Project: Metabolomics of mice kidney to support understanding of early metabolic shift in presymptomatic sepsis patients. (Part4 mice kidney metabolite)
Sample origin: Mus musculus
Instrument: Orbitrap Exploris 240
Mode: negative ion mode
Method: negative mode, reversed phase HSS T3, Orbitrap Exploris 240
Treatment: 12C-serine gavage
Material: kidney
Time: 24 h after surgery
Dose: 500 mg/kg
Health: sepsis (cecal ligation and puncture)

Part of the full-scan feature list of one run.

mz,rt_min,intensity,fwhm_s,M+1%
281.939,6.14,1.1e5,3,-
614.352,6.14,1.0e5,3,-
224.054,6.14,8.3e4,3,-
375.120,6.14,8.1e4,3,-
290.960,6.14,7.3e4,3,-
346.994,6.14,7.0e4,3,-
296.995,6.14,6.6e4,3,-
329.183,6.14,6.4e4,4,-
852.941,6.14,6.1e4,3,-
318.042,6.14,5.4e4,3,-
276.981,6.15,3.7e5,3,-
287.010,6.15,2.8e5,3,-
102.949,6.15,2.7e5,17,-
274.120,6.15,2.2e5,3,-
233.103,6.15,2.2e5,5,13
450.228,6.15,2.1e5,3,-
408.177,6.15,1.2e5,3,31
278.978,6.15,1.2e5,3,-
214.089,6.15,8.2e4,3,-
74.025,6.15,8.0e4,3,-
507.094,6.15,7.9e4,3,-
358.198,6.15,7.8e4,3,-
394.198,6.15,7.7e4,3,-
245.114,6.15,7.3e4,4,-
313.965,6.15,6.4e4,3,-
242.012,6.15,6.2e4,4,-
312.958,6.15,5.1e4,3,-
300.193,6.16,3.7e5,3,-
377.193,6.16,3.5e5,2,-
227.140,6.16,3.0e5,14,12
348.005,6.16,2.9e5,3,-
302.086,6.16,2.7e5,3,-
349.013,6.16,2.3e5,3,-
260.104,6.16,1.6e5,3,-
350.172,6.16,1.2e5,3,-
445.094,6.16,1.2e5,3,-
414.186,6.16,1.2e5,3,-
774.354,6.16,1.2e5,3,82
471.168,6.16,1.1e5,3,-
286.177,6.16,9.8e4,3,-
271.070,6.16,9.3e4,3,-
338.984,6.16,9.0e4,3,-
256.080,6.16,8.3e4,3,-
364.188,6.16,7.4e4,3,-
275.023,6.16,6.1e4,3,-
417.000,6.16,6.1e4,3,-
464.165,6.16,6.1e4,3,-
507.144,6.16,5.9e4,3,-
394.011,6.16,5.3e4,3,-
459.319,6.17,2.4e5,2,19
552.782,6.17,1.8e5,3,-
385.257,6.17,1.6e5,3,-
366.215,6.17,1.3e5,3,-
318.167,6.17,1.2e5,3,-
378.167,6.17,1.1e5,3,-
642.322,6.17,1.1e5,3,-
485.224,6.17,1.0e5,5,18
329.081,6.17,8.9e4,3,-
343.148,6.17,8.5e4,3,-
355.028,6.17,7.8e4,7,-
297.143,6.17,7.4e4,3,-
187.061,6.17,7.2e4,3,-
407.207,6.17,7.2e4,2,-
337.976,6.17,6.9e4,3,-
438.073,6.17,6.7e4,3,-
319.052,6.17,6.7e4,5,-
394.162,6.17,6.6e4,3,-
393.191,6.17,5.9e4,3,-
558.236,6.17,5.7e4,5,-
370.084,6.17,5.5e4,3,-
162.023,6.17,5.1e4,3,-
248.060,6.18,3.7e5,3,-
402.149,6.18,9.4e4,3,-
324.133,6.18,6.9e4,6,-
370.002,6.19,3.7e5,3,17
509.213,6.19,3.2e5,3,-
359.974,6.19,2.5e5,3,34
346.162,6.19,2.0e5,3,-
587.230,6.19,1.3e5,3,-
511.211,6.19,1.1e5,3,-
536.233,6.19,1.1e5,3,-
117.056,6.19,1.1e5,3,-
142.051,6.19,8.1e4,3,-
519.242,6.19,7.9e4,3,-
148.044,6.19,7.1e4,3,-
173.082,6.19,5.4e4,3,-
364.036,6.20,2.7e5,3,-
379.112,6.20,2.5e5,3,-
319.984,6.20,2.3e5,3,-
354.007,6.20,2.3e5,3,-
274.986,6.20,1.8e5,3,-
224.042,6.20,1.6e5,3,-
416.165,6.20,1.2e5,5,-
338.149,6.20,1.2e5,4,-
307.094,6.20,1.1e5,3,-
335.034,6.20,1.1e5,3,-
309.955,6.20,1.1e5,3,-
389.984,6.20,1.0e5,3,-
303.096,6.20,7.9e4,3,-
325.005,6.20,6.9e4,3,-
